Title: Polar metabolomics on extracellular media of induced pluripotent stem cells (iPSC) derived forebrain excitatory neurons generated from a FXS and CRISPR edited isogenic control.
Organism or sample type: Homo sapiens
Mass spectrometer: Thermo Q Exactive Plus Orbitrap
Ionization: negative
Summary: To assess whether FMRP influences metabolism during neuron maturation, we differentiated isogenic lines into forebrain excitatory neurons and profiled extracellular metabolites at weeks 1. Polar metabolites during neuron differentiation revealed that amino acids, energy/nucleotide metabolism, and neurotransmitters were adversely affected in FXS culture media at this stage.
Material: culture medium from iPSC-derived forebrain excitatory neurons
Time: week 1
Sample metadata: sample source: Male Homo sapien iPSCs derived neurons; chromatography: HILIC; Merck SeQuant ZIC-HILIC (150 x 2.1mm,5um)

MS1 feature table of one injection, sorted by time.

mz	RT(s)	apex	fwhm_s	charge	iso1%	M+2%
243.100	406	1.2e5	9	-	-	-
176.082	406	1.2e5	7	-	-	-
151.050	406	1.2e5	20	-	-	-
241.084	406	1.2e5	4	-	-	-
180.076	406	1.2e5	10	-	-	-
172.046	406	1.1e5	21	-	-	-
223.073	406	1.1e5	4	-	-	-
140.045	406	1.1e5	6	-	-	-
189.041	406	1.1e5	4	-	-	-
115.029	406	1.1e5	6	-	-	-
143.035	406	1.1e5	7	-	-	-
104.024	406	1.0e5	4	-	-	-
187.073	406	1.0e5	4	-	-	-
172.051	406	1.0e5	9	-	-	-
108.044	406	1.0e5	13	-	-	-
149.082	406	9.8e4	4	-	-	-
218.068	406	9.7e4	6	-	-	-
165.041	406	9.7e4	9	-	-	-
215.093	406	9.7e4	36	-	-	-
177.041	406	9.5e4	9	-	-	-
205.072	406	9.5e4	36	-	-	-
246.100	406	9.1e4	3	-	-	-
244.084	406	9.0e4	3	-	-	-
117.044	406	8.8e4	6	-	-	-
137.046	406	8.4e4	10	-	-	-
127.050	406	8.2e4	44	-	-	-
226.109	406	8.0e4	14	-	-	-
164.065	406	7.8e4	9	-	-	-
257.116	406	7.7e4	7	-	-	-
96.044	406	7.7e4	11	-	-	-
203.057	406	7.6e4	13	-	-	-
182.963	406	7.6e4	63	-	-	-
256.096	406	7.6e4	4	-	-	-
97.003	406	7.5e4	6	-	-	-
115.014	406	7.4e4	6	-	-	-
230.068	406	7.2e4	4	-	-	-
108.032	406	7.0e4	7	-	-	-
141.066	406	6.9e4	30	-	-	-
294.179	406	6.8e4	23	-	-	-
244.119	406	6.8e4	20	-	-	-
227.093	406	6.6e4	7	-	-	-
189.089	406	6.4e4	7	-	-	-
239.069	406	6.3e4	4	-	-	-
240.100	406	6.1e4	5	-	-	-
245.115	406	6.0e4	4	-	-	-
188.023	406	5.9e4	11	-	-	-
258.100	406	5.9e4	4	-	-	-
278.116	406	5.8e4	7	-	-	-
281.116	406	5.7e4	4	-	-	-
273.111	406	5.4e4	4	-	-	-
226.084	406	5.2e4	4	-	-	-
233.068	406	5.2e4	4	-	-	-
227.068	406	5.2e4	7	-	-	-
139.014	406	5.1e4	6	-	-	-
254.116	406	5.0e4	4	-	-	-
259.095	406	4.9e4	4	-	-	-
257.079	406	4.8e4	4	-	-	-
228.052	406	4.8e4	4	-	-	-
308.126	406	4.7e4	16	-	-	-
271.131	406	4.6e4	4	-	-	-
234.099	406	4.6e4	7	-	-	-
280.132	406	4.5e4	4	-	-	-
233.104	406	4.5e4	4	-	-	-
97.162	406	4.5e4	7	-	-	-
269.080	406	4.4e4	4	-	-	-
231.100	406	4.3e4	6	-	-	-
253.121	406	4.2e4	16	-	-	-
243.088	406	4.2e4	4	-	-	-
285.111	406	4.1e4	4	-	-	-
296.127	406	3.8e4	6	-	-	-
290.116	406	3.7e4	4	-	-	-
280.096	406	3.7e4	4	-	-	-
226.092	406	3.6e4	9	-	-	-
283.131	406	3.6e4	7	-	-	-
96.976	407	1.2e5	102	-	-	-
128.009	407	5.8e4	11	-	-	-
285.039	407	4.8e4	11	-	-	-
253.050	407	3.8e4	14	-	-	-
406.903	408	4.2e4	31	-	-	-
267.066	409	2.4e5	18	1	10	-
242.041	409	1.4e5	11	1	4	-
238.128	409	1.2e5	40	-	-	-
180.033	409	1.2e5	6	-	-	-
317.112	409	1.2e5	11	-	-	-
203.013	409	1.1e5	20	-	-	-
118.050	409	9.9e4	44	-	-	-
165.074	409	8.5e4	20	-	-	-
166.017	409	8.3e4	10	-	-	-
79.956	409	7.6e4	9	-	-	-
120.995	409	7.0e4	43	-	-	-
404.105	409	6.3e4	23	-	-	-
339.094	409	5.6e4	13	-	-	-
255.110	409	4.1e4	9	-	-	-
273.076	409	3.8e4	4	-	-	-
357.092	409	3.8e4	21	-	-	-
126.019	409	3.7e4	6	-	-	-
281.045	409	3.4e4	4	-	-	-
312.172	409	3.4e4	34	-	-	-
369.110	409	3.3e4	23	-	-	-
307.167	409	3.2e4	10	-	-	-
